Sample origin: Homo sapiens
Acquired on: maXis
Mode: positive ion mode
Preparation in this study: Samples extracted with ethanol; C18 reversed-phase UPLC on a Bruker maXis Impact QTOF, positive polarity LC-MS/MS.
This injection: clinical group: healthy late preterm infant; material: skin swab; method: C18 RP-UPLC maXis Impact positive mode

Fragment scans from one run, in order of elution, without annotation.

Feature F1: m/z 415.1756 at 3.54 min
145.0689	4
173.0653	9
189.0494	5
190.0681	3
205.0930	8
207.0535	2
209.0521	6
210.0572	2
217.0913	7
227.0662	22
228.0663	5
235.1058	2
245.0767	90
246.0812	7
247.0795	3
261.0392	3
263.0875	100
264.0912	15
265.0854	3
281.0969	6
315.1019	3
415.1736	8

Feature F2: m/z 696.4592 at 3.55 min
87.0476	4
89.0630	32
131.0747	5
133.0615	6
133.0895	100
134.0945	14
175.1005	7
177.1168	38
178.1201	4
221.1428	13
337.1125	8
353.2159	7
367.2158	5
381.1963	6
401.1218	5
509.2228	8
549.1757	79
550.1761	23
551.1752	4
679.4294	35
680.4310	12
696.4615	27

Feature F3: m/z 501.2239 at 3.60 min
107.0528	10
108.0559	1
159.0019	4
177.0097	3
185.0524	4
187.0718	1
196.0785	2
207.0356	1
225.0475	1
259.0981	3
261.1183	1
267.0603	1
268.1043	13
291.0994	3
309.1101	1
355.1297	3
417.1827	1
417.6956	1
498.1792	2
498.2162	1
499.1908	2
501.2255	100

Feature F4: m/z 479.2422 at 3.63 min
107.0526	100
108.0552	7
121.0691	3
131.0526	4
133.0691	30
134.0699	4
145.0694	6
147.0844	18
148.0877	3
149.0638	8
151.0809	3
157.0690	3
161.1012	9
173.0652	9
187.1171	33
188.1225	6
203.0771	2
233.0895	3
267.1653	4
281.1625	17
282.1665	4
299.1742	4

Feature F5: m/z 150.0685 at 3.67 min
77.0425	14
95.0532	25
96.0554	3
105.0385	100
106.0419	10
150.0685	2

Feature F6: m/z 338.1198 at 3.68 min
105.0379	100
106.0414	23
145.0229	8
149.0643	21
160.9962	14
163.0335	27
179.0073	31
181.0446	24
197.0188	55
198.0216	10
207.0610	20
215.0298	92
216.0335	17
225.0739	11
230.0777	85
231.0804	28
232.0753	11
249.0525	8
267.0626	35
268.0652	14
285.0742	66
286.0780	25

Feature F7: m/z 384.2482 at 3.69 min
89.0635	6
105.0375	88
124.0857	6
133.0871	6
145.0235	11
149.0655	57
160.9996	6
163.0313	8
179.0090	11
181.0470	8
197.0195	30
215.0306	53
216.0384	6
230.0798	22
267.0612	35
268.0669	6
282.0530	6
282.0918	100
285.0731	67
286.0758	10
371.0963	16

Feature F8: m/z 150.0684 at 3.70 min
77.0425	16
95.0531	24
96.0563	2
105.0390	100
106.0425	8

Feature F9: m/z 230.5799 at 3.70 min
77.0417	5
95.0528	10
105.0381	100
106.0414	9
145.0228	2
149.0649	62
150.0678	10
160.9965	11
163.0344	5
179.0079	28
180.0111	3
181.0442	2
197.0191	48
198.0233	3
215.0303	76
216.0331	6

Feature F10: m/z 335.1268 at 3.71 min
105.0378	64
106.0413	5
145.0226	6
149.0653	17
160.9968	8
163.0337	18
179.0080	16
181.0446	13
197.0190	34
198.0222	3
207.0612	12
215.0302	53
216.0342	4
225.0727	8
230.0782	100
231.0812	5
233.0420	3
249.0530	6
267.0634	29
268.0673	3
285.0744	44
286.0786	5

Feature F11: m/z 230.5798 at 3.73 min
56.9709	2
77.0427	8
95.0524	10
105.0382	100
106.0413	10
117.0055	2
145.0224	3
149.0653	55
150.0684	9
160.9969	10
163.0341	4
179.0082	24
180.0108	2
181.0459	2
197.0189	44
198.0231	4
215.0306	70
216.0340	7

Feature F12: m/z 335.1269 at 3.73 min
105.0376	62
106.0412	5
145.0221	7
149.0651	19
150.0692	4
160.9967	8
163.0336	17
179.0079	18
181.0449	11
197.0193	35
207.0615	10
215.0305	54
216.0341	4
225.0723	8
230.0780	100
231.0812	5
233.0413	4
249.0524	5
267.0641	29
268.0659	4
285.0747	44
286.0790	5

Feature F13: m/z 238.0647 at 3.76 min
77.0418	8
95.0536	10
105.0384	100
106.0376	5
149.0654	37
150.9891	57
163.0341	5
169.0006	21
179.0046	6
195.0165	8
212.9931	14
215.0317	11

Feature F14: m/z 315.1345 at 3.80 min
105.0379	40
106.0411	3
149.0651	100
150.0679	11
197.0173	3
215.0309	3
230.0771	3

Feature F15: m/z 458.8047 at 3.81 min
80.0573	4
89.0641	14
102.0716	3
124.0868	4
133.0902	19
134.0939	3
146.0988	3
177.1187	9
197.0197	4
215.0283	7
232.0804	4
233.0863	47
234.0886	4
247.0651	5
249.0546	3
249.1539	9
251.1706	100
252.1748	7
267.0619	4
285.0752	6
457.1643	4
457.2524	4

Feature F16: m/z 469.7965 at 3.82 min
87.0511	10
89.0628	55
102.0724	12
105.0354	13
124.0868	13
133.0916	100
144.0817	25
149.0645	14
177.1191	61
215.0303	15
218.1068	14
221.1472	11
233.0835	39
251.0857	13
251.1720	11
259.1026	11
261.1184	73
263.1335	11
447.2616	11
467.2397	11
467.2752	19
468.2527	13

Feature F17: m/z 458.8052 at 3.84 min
89.0655	8
124.0857	6
133.0917	22
177.1179	6
215.0288	5
232.0843	6
233.0530	4
233.0867	100
234.0908	9
247.0706	4
247.0982	6
249.1540	34
251.1420	6
251.1711	47
252.1733	7
285.0756	8
456.2634	5
457.1625	6
457.2524	6

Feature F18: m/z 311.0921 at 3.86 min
92.0538	18
105.0383	3
108.0486	39
109.0502	2
110.0640	4
125.0637	3
127.0545	4
141.0586	4
149.0653	7
154.0669	11
155.0748	9
156.0169	38
156.0824	100
157.0205	3
157.0846	6
173.0639	7
218.0303	9
230.0879	5
245.1120	12
311.0919	22

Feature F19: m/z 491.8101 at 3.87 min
80.0587	13
89.0623	50
124.0836	11
131.0744	11
133.0897	100
144.0827	22
146.0997	9
149.0632	18
166.0931	16
177.1198	32
188.1113	10
215.0295	20
218.1103	9
221.1492	18
233.0879	11
265.1496	12
267.0609	11
281.1473	18
285.0759	21
301.1105	14
303.0398	12
469.2597	9

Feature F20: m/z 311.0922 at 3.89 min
92.0532	19
105.0375	8
108.0483	38
109.0504	2
110.0645	4
125.0631	3
127.0554	3
141.0584	5
149.0654	17
154.0661	13
155.0752	7
156.0173	43
156.0826	100
157.0221	2
157.0854	8
173.0647	10
218.0316	7
230.0872	5
236.0424	2
245.1114	12
246.1157	2
311.0918	19

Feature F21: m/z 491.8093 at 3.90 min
89.0633	49
102.0715	10
124.0866	16
133.0904	100
144.0819	25
166.0958	12
177.1178	14
197.0191	17
215.0324	18
221.1478	10
233.0854	14
267.0630	16
277.1120	10
279.1235	9
279.1656	9
281.1436	9
283.0349	8
285.0779	12
301.1111	10
303.0463	10
334.1086	12
337.1213	9

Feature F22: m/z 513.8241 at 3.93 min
89.0643	72
102.0720	18
109.1071	19
124.0871	15
133.0901	100
135.1233	13
144.0825	33
166.0947	10
177.1184	48
188.1080	14
193.1668	17
211.1774	20
221.1456	23
233.0892	15
277.1118	20
283.1886	12
287.1503	9
303.1208	14
305.1445	39
306.1488	12
337.1193	11
491.2805	10

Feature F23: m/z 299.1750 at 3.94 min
81.0735	3
95.0544	4
105.0446	5
107.0530	100
108.0539	11
119.0900	3
123.0872	3
131.0511	4
132.0588	3
133.0688	12
143.0842	3
145.0678	5
147.0880	8
163.1143	3
187.1192	4
211.0783	4
215.0325	4
227.1339	3
297.1636	3

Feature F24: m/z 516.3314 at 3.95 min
80.0581	16
89.0631	100
90.0673	17
102.0721	33
124.0865	23
127.0452	14
133.0913	94
135.1223	22
144.0813	26
175.1541	14
177.1194	52
193.1666	34
207.0654	15
211.1805	26
221.1467	14
233.0848	16
277.1129	13
305.1456	43
307.1607	18
513.2999	29
513.7925	38
514.2947	21

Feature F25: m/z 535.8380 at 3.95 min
87.0473	8
89.0635	60
124.0866	16
133.0903	100
144.0816	45
146.0978	10
155.1051	11
166.0952	45
175.1046	7
177.1174	56
178.1226	19
181.0582	8
188.1079	15
199.1298	8
210.1216	9
221.1448	19
225.0505	10
233.0890	10
277.1154	17
325.1395	26
337.1214	9
534.2897	9

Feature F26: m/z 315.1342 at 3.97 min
105.0377	31
106.0424	4
107.0534	41
108.0566	3
133.0701	13
145.0703	4
147.0866	3
149.0651	100
150.0683	10
187.1177	3

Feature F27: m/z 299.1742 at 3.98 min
105.0372	10
107.0539	100
108.0580	12
121.1057	5
123.0490	4
123.0849	4
133.0701	15
133.0984	5
147.0867	7
149.0659	6
211.0847	4
215.0305	5

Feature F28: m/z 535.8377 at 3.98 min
80.0573	16
89.0637	55
102.0707	14
124.0841	24
131.0784	10
133.0911	100
134.0963	7
144.0808	21
168.1117	8
177.1190	53
178.1217	9
199.1323	11
233.0853	7
251.1706	13
265.1051	7
265.1742	8
323.1932	14
325.1398	34
325.2156	7
326.1484	10
327.1387	9
337.1162	24

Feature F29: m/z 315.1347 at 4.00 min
105.0381	34
106.0408	4
107.0536	37
133.0695	12
145.0695	3
147.0863	3
149.0655	100
150.0683	11
187.1180	3

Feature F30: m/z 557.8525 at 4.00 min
87.0483	8
89.0637	47
102.0721	12
124.0841	21
133.0916	100
144.0817	21
146.0961	8
155.1055	9
166.0993	9
175.0992	7
177.1180	47
188.1122	17
221.1484	12
229.0840	9
233.0820	8
259.0730	7
259.0953	13
277.1033	19
337.1209	15
347.1930	7
349.1764	15
555.2045	11

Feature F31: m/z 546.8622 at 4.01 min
89.0633	4
133.0904	8
177.1184	4
233.0859	15
337.1175	100
338.1215	17
339.1254	2

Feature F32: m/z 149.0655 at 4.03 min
77.0429	25
78.0495	3
95.0530	31
96.0590	6
105.0402	100
106.0416	7
149.0659	17

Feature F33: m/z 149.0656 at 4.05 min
77.0443	12
95.0541	38
103.0589	3
105.0405	100
106.0418	7
149.0640	15

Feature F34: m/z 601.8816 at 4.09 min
89.0635	70
102.0734	23
124.0858	17
133.0911	100
144.0814	37
146.0996	15
149.0665	17
155.1059	13
166.0948	18
177.1190	44
181.0547	11
188.1100	9
221.1460	21
285.0765	9
289.1165	70
290.1205	13
303.0387	10
337.1157	27
365.1474	15
407.0715	25
408.0699	10
409.0719	16

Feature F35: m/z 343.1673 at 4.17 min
105.0155	5
105.0384	98
106.0431	8
125.0556	4
145.0723	5
149.0659	7
153.0970	4
163.0824	100
164.0853	12

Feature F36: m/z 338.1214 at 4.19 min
145.1053	22
215.0331	50
336.1990	30
338.1205	100

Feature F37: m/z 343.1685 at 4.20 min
105.0379	100
106.0404	8
145.0714	6
149.0663	7
163.0821	79
164.0854	13
165.0953	5
167.0783	4
181.0551	13
215.0213	4

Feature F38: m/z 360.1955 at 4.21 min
105.0382	54
106.0406	9
125.0984	6
149.0643	5
163.0813	100
163.1172	5
164.0838	10
215.0307	6

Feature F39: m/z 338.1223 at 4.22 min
105.0379	44
149.0618	53
197.0228	30
215.0307	62
285.0733	32
336.1994	37
338.1198	100

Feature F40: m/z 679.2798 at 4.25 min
89.0639	2
335.1969	4
337.1177	51
338.1224	7
339.1232	2
363.1957	2
365.1507	100
365.2108	4
366.1565	18
367.1555	4
679.2779	2

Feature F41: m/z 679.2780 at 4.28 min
335.1971	4
337.1188	54
338.1227	11
351.2272	2
363.1875	4
365.1497	100
365.2064	5
366.1530	21
366.2190	2
367.1559	5
367.2285	3

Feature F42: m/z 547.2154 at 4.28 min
233.0871	16
234.0892	4
335.1932	2
337.1178	100
338.1216	22

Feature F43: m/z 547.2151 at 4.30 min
233.0876	12
234.0904	2
335.1977	3
337.1178	100
338.1219	19
339.1266	4

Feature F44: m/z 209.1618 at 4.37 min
77.0420	4
79.0580	3
91.0567	3
95.0528	11
99.0491	4
105.0381	100
105.0728	6
106.0414	4
107.0906	10
133.1086	3
135.1220	10
149.0407	3
149.0660	52
150.0713	3
165.0505	3

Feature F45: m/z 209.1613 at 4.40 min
77.0423	6
79.0582	3
93.0779	3
95.0539	11
105.0384	100
105.0738	4
106.0469	3
107.0872	3
119.0913	4
133.1050	3
135.1224	7
149.0651	66
150.0697	3

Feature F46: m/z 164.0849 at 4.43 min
77.0428	12
95.0536	24
96.0576	3
105.0392	100
106.0434	7

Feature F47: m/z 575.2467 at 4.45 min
261.1198	32
262.1230	5
335.1974	3
337.1179	100
338.1207	19
339.1232	3
365.1508	7
366.1569	3

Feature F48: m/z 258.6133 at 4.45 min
95.0534	5
105.0382	100
106.0412	11
163.0808	24
164.0842	9
179.0074	6
197.0206	19
215.0312	24
219.0256	4

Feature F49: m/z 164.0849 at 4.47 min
77.0429	20
84.9667	4
95.0531	38
105.0390	100
106.0410	10

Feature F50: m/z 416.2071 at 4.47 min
99.0471	3
105.0383	10
145.0559	5
149.0656	100
150.0679	7
191.0763	2
193.0947	5
197.0223	3
215.0288	3
233.1086	6
234.1073	2
413.2311	3

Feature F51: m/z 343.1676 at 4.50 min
93.0732	6
95.0876	5
105.0027	6
105.0379	99
106.0439	8
109.1043	5
127.1159	5
145.1073	7
149.0176	7
163.0806	100
164.0824	17
167.0780	6
215.0315	15

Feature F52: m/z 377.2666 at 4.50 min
105.0376	18
106.0417	2
149.0636	3
160.9956	3
163.0812	4
179.0074	8
191.0682	3
197.0196	16
209.0790	5
215.0318	25
216.0352	2
217.1503	5
233.0446	2
249.1080	2
255.0636	2
258.1114	100
259.1156	4
267.1219	4
295.0968	14
296.0986	2
313.1070	18

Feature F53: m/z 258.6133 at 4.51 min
95.0545	4
105.0379	100
106.0421	9
131.0058	2
160.9972	9
163.0819	41
164.0845	6
179.0082	21
191.0663	2
193.0247	2
197.0191	33
198.0216	3
209.0804	2
211.0362	5
215.0304	54
216.0326	3
229.0457	2
233.0459	3

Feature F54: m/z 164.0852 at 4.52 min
77.0425	15
95.0537	25
96.0577	2
105.0396	100
106.0426	7

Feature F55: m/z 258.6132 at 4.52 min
77.0434	2
95.0523	3
105.0381	100
106.0412	9
160.9977	7
163.0823	34
164.0849	4
179.0086	20
191.0672	3
197.0200	35
198.0223	2
211.0375	2
215.0311	55
216.0322	4
229.0460	3
233.0429	3

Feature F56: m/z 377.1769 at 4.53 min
105.0380	25
160.9985	4
163.0827	4
179.0091	10
191.0661	6
197.0197	20
209.0776	7
215.0305	34
216.0339	3
233.0414	3
249.1118	3
255.0632	2
258.1113	100
259.1135	6
267.1233	3
295.0966	16
296.0995	2
313.1078	21
314.1115	3

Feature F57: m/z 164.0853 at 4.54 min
77.0427	19
95.0536	28
105.0395	100
106.0427	8

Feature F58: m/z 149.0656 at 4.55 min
77.0432	7
95.0525	20
96.0576	5
105.0400	100
106.0418	9
149.0660	13

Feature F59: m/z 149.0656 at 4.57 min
77.0423	16
95.0538	20
105.0393	100
106.0439	4
149.0647	12

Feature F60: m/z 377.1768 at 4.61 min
105.0381	17
145.0755	6
160.9982	6
173.0554	3
179.0085	19
191.0671	10
197.0201	37
197.0907	22
198.0224	3
206.0961	11
209.0763	10
215.0312	60
216.0343	4
233.0429	4
255.0633	4
258.1116	100
259.1142	5
277.0863	8
295.0974	42
296.1005	7
313.1076	26
314.1117	4

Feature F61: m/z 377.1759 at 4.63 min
105.0384	17
145.0754	6
154.0812	3
160.9973	8
179.0087	18
191.0668	10
197.0199	35
197.0911	22
206.0957	11
207.0629	3
209.0760	11
215.0306	65
216.0342	5
233.0426	3
255.0644	5
258.1112	100
259.1151	5
277.0858	9
295.0967	40
296.0971	7
313.1073	26
314.1104	3

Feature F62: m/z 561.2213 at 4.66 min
160.9951	4
179.0093	7
197.0189	16
215.0306	31
216.0301	3
233.0411	3
255.0617	8
261.1179	15
262.1242	4
277.0917	4
295.0960	39
296.1018	9
313.1090	53
314.1103	4
321.1815	6
323.0919	100
323.2023	3
324.0951	14
327.0867	3
341.1026	72
342.1079	9
353.2438	3

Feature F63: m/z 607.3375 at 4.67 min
229.0851	3
247.0940	5
261.1197	6
262.1220	2
269.1154	5
287.1283	7
351.1994	9
352.2038	2
365.1514	7
366.1532	12
367.1548	2
367.2229	2
369.2087	41
370.2136	8
387.2204	100
388.2248	23
389.2259	3
607.3386	5
